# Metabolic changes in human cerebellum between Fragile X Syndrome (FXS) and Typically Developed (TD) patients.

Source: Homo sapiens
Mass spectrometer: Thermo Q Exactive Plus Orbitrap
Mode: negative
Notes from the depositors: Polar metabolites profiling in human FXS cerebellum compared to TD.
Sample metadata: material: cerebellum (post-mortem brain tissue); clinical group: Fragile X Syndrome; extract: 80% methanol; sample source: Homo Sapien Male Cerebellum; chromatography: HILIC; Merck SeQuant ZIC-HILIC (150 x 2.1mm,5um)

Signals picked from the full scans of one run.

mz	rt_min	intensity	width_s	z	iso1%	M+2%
89.023	9.28	4.5e5	4	-	-	-
100.984	9.30	1.7e5	9	-	-	-
143.107	9.35	2.8e5	15	-	-	-
92.928	9.35	1.7e5	59	-	-	-
89.023	9.45	4.8e5	12	-	-	-
134.894	9.47	3.0e5	10	-	-	-
117.928	9.52	5.9e5	34	-	-	-
115.075	9.52	4.8e5	9	-	-	-
140.011	9.55	6.8e5	10	1	3	-
106.040	9.55	5.0e5	6	-	-	-
109.040	9.55	2.1e5	10	-	-	-
195.905	9.55	1.7e5	119	-	-	-
94.979	9.57	5.2e5	9	-	-	-
166.054	9.57	5.1e5	25	-	-	-
80.964	9.57	2.3e5	4	-	-	-
91.021	9.57	2.2e5	10	-	-	-
194.905	9.59	1.0e6	138	-	-	-
89.023	9.62	5.5e5	12	-	-	-
134.894	9.62	2.8e5	23	-	-	-
115.075	9.67	5.1e5	15	-	-	-
121.028	9.69	2.8e5	45	-	-	-
115.039	9.69	1.7e5	143	-	-	-
333.060	9.74	4.1e5	10	1	13	-
114.933	9.76	3.1e5	20	-	-	-
115.003	9.76	2.8e5	6	-	-	-
234.976	9.76	1.8e5	12	1	7	36
133.991	9.76	1.6e5	20	-	-	-
359.120	9.77	2.6e5	8	1	16	5
179.055	9.79	4.4e6	12	1	7	1
278.982	9.79	1.3e6	10	-	-	-
117.928	9.79	6.7e5	38	-	-	-
143.107	9.79	3.0e5	6	-	-	-
242.052	9.79	2.7e5	10	1	10	-
80.964	9.79	2.5e5	13	-	-	-
201.038	9.79	2.4e5	12	-	-	-
161.045	9.79	1.8e5	13	-	-	-
89.023	9.81	5.4e5	17	-	-	-
106.040	9.81	4.3e5	12	-	-	-
118.926	9.81	1.7e5	42	-	-	-
133.013	9.84	4.1e6	13	1	4	1
115.003	9.84	3.0e5	7	-	-	-
90.932	9.91	4.2e5	12	-	-	-
129.055	9.91	1.6e5	9	-	-	-
84.008	9.96	2.0e5	86	-	-	-
121.028	9.98	2.4e5	31	-	-	-
115.075	10.01	5.2e5	6	-	-	-
143.107	10.01	3.3e5	18	-	-	-
94.979	10.03	5.0e5	7	-	-	-
80.964	10.03	2.4e5	13	-	-	-
78.958	10.03	1.8e5	20	-	-	-
90.932	10.08	4.5e5	15	-	-	-
96.968	10.11	5.8e5	25	-	-	-
115.075	10.11	5.0e5	9	-	-	-
89.023	10.11	4.6e5	15	-	-	-
106.040	10.13	3.7e5	12	1	7	-
134.894	10.15	2.4e5	18	-	-	-
92.928	10.15	1.8e5	38	-	-	-
143.107	10.18	2.8e5	4	-	-	-
143.107	10.25	3.1e5	12	-	-	-
117.928	10.28	5.7e5	25	-	-	-
96.968	10.30	5.4e5	35	-	-	-
134.894	10.30	2.5e5	12	-	-	-
90.932	10.32	4.5e5	19	-	-	-
100.984	10.35	1.7e5	26	-	-	-
216.853	10.42	2.7e5	23	-	-	-
80.964	10.42	2.0e5	6	-	-	-
303.084	10.45	1.1e6	9	1	10	2
115.075	10.45	4.4e5	6	-	-	-
143.107	10.45	2.9e5	12	-	-	-
134.894	10.45	2.5e5	9	-	-	-
285.073	10.47	2.3e5	9	1	12	2
91.021	10.52	2.2e5	9	-	-	-
166.053	10.54	5.1e5	13	-	-	-
115.075	10.54	4.7e5	7	-	-	-
89.023	10.64	3.8e5	4	-	-	-
80.964	10.64	2.3e5	18	-	-	-
91.021	10.64	1.9e5	7	-	-	-
134.894	10.67	2.5e5	9	-	-	-
143.107	10.72	3.0e5	4	-	-	-
117.928	10.74	5.2e5	12	-	-	-
115.075	10.74	4.7e5	9	-	-	-
143.107	10.84	3.0e5	7	-	-	-
90.932	10.86	4.4e5	25	-	-	-
146.965	10.89	1.7e5	29	-	-	-
89.023	10.93	4.3e5	28	-	-	-
143.107	10.93	2.8e5	6	-	-	-
121.028	10.93	2.4e5	48	-	-	-
80.964	10.93	2.3e5	26	-	-	-
91.021	10.93	2.1e5	31	-	-	-
107.035	10.93	2.1e5	6	-	-	-
92.928	10.96	1.8e5	10	-	-	-
134.894	11.01	2.3e5	9	-	-	-
106.040	11.03	5.4e5	12	-	-	-
161.913	11.03	1.7e5	178	-	-	-
109.039	11.03	1.7e5	15	-	-	-
143.915	11.03	1.6e5	67	-	-	-
96.959	11.06	6.1e5	12	-	-	-
143.107	11.08	2.8e5	4	-	-	-
90.932	11.11	4.5e5	12	-	-	-
106.040	11.13	7.3e5	4	-	-	-
107.035	11.13	3.3e5	4	-	-	-
132.056	11.13	1.7e5	6	-	-	-
143.107	11.18	2.9e5	6	-	-	-
115.075	11.20	5.1e5	10	-	-	-
94.979	11.20	4.2e5	18	-	-	-
146.024	11.25	2.2e5	36	-	-	-
92.928	11.28	1.9e5	23	-	-	-
80.964	11.30	2.3e5	15	-	-	-
90.932	11.33	4.5e5	13	-	-	-
134.894	11.35	2.4e5	15	-	-	-
106.040	11.37	6.4e5	9	-	-	-
107.035	11.37	3.0e5	6	-	-	-
145.051	11.37	1.7e5	7	-	-	-
115.075	11.40	4.9e5	13	-	-	-
90.932	11.42	4.4e5	10	-	-	-
146.965	11.42	2.0e5	23	-	-	-
117.927	11.45	5.0e5	9	-	-	-
143.107	11.47	2.7e5	4	-	-	-
84.008	11.50	1.7e5	42	-	-	-
106.040	11.52	5.0e5	6	1	6	-
91.021	11.52	2.1e5	31	-	-	-
143.107	11.57	3.0e5	10	-	-	-
92.928	11.57	1.9e5	26	-	-	-
166.053	11.59	5.4e5	95	-	-	-
90.932	11.59	4.4e5	7	-	-	-
100.984	11.59	1.8e5	96	-	-	-
134.894	11.62	2.2e5	6	-	-	-
109.039	11.62	2.2e5	31	-	-	-
106.040	11.67	5.9e5	7	-	-	-
115.075	11.67	4.5e5	4	-	-	-
134.894	11.71	2.2e5	7	-	-	-
117.927	11.81	5.0e5	6	-	-	-
94.979	11.81	4.1e5	52	-	-	-
80.964	11.81	2.2e5	15	-	-	-
90.932	11.86	4.4e5	9	-	-	-
96.968	11.86	2.2e5	61	-	-	-
115.075	11.88	4.9e5	13	-	-	-
84.008	11.91	1.7e5	23	-	-	-
117.927	11.93	5.1e5	9	-	-	-
91.021	11.93	2.2e5	23	-	-	-
121.028	11.96	2.5e5	58	-	-	-
107.035	11.96	2.2e5	9	-	-	-
115.075	12.00	5.1e5	6	-	-	-
89.023	12.00	4.7e5	51	1	4	-
90.932	12.00	4.3e5	9	-	-	-
117.927	12.03	4.6e5	4	-	-	-
146.024	12.05	2.0e5	6	-	-	-
106.040	12.08	6.0e5	10	1	5	2
109.039	12.08	2.0e5	7	-	-	-
80.964	12.10	2.4e5	12	-	-	-
143.107	12.15	3.1e5	12	-	-	-
109.040	12.15	1.8e5	6	-	-	-
92.928	12.17	1.9e5	28	-	-	-
121.028	12.22	2.4e5	23	-	-	-
117.927	12.25	4.9e5	9	-	-	-
90.932	12.25	4.5e5	38	-	-	-
109.040	12.27	1.9e5	7	-	-	-
115.075	12.32	5.2e5	10	-	-	-
80.964	12.34	2.2e5	7	-	-	-
92.928	12.34	1.8e5	6	-	-	-
134.894	12.37	2.0e5	33	-	-	-
106.040	12.39	1.3e6	6	1	5	-
145.051	12.39	3.0e5	7	-	-	-
83.024	12.39	2.0e5	9	-	-	-
148.051	12.39	1.7e5	6	-	-	-
107.035	12.42	5.0e5	6	-	-	-
166.053	12.44	5.2e5	52	-	-	-
117.927	12.46	4.7e5	19	-	-	-
92.928	12.46	1.7e5	6	-	-	-
80.964	12.49	2.2e5	17	-	-	-
106.040	12.54	7.3e5	10	-	-	-
107.035	12.54	2.9e5	7	-	-	-
92.928	12.58	1.7e5	7	-	-	-
91.021	12.63	2.3e5	29	-	-	-
94.979	12.73	4.1e5	35	-	-	-
121.028	12.73	2.3e5	23	-	-	-
115.075	12.75	4.6e5	7	-	-	-
107.035	12.75	3.3e5	4	-	-	-
145.051	12.75	1.8e5	15	-	-	-
115.039	12.78	1.6e5	99	-	-	-
106.040	12.83	8.2e5	15	1	6	-
90.932	12.83	4.3e5	10	-	-	-
143.107	12.83	2.9e5	10	-	-	-
320.063	12.83	2.6e5	10	1	12	2
117.927	12.85	4.8e5	10	-	-	-
94.979	12.90	4.2e5	15	-	-	-
115.075	12.92	5.1e5	6	-	-	-
80.964	12.92	2.3e5	15	-	-	-
90.932	12.95	4.3e5	9	-	-	-
173.104	12.97	4.8e5	19	1	8	-
115.075	13.00	5.4e5	9	-	-	-
89.023	13.04	4.0e5	17	-	-	-
92.928	13.04	1.9e5	62	-	-	-
146.965	13.07	3.2e5	152	-	-	-
91.021	13.07	2.3e5	15	-	-	-
121.028	13.09	2.6e5	71	-	-	-
134.894	13.14	1.8e5	9	-	-	-
145.051	13.19	2.2e5	19	-	-	-
80.964	13.21	2.2e5	10	-	-	-
89.023	13.24	3.7e5	6	-	-	-
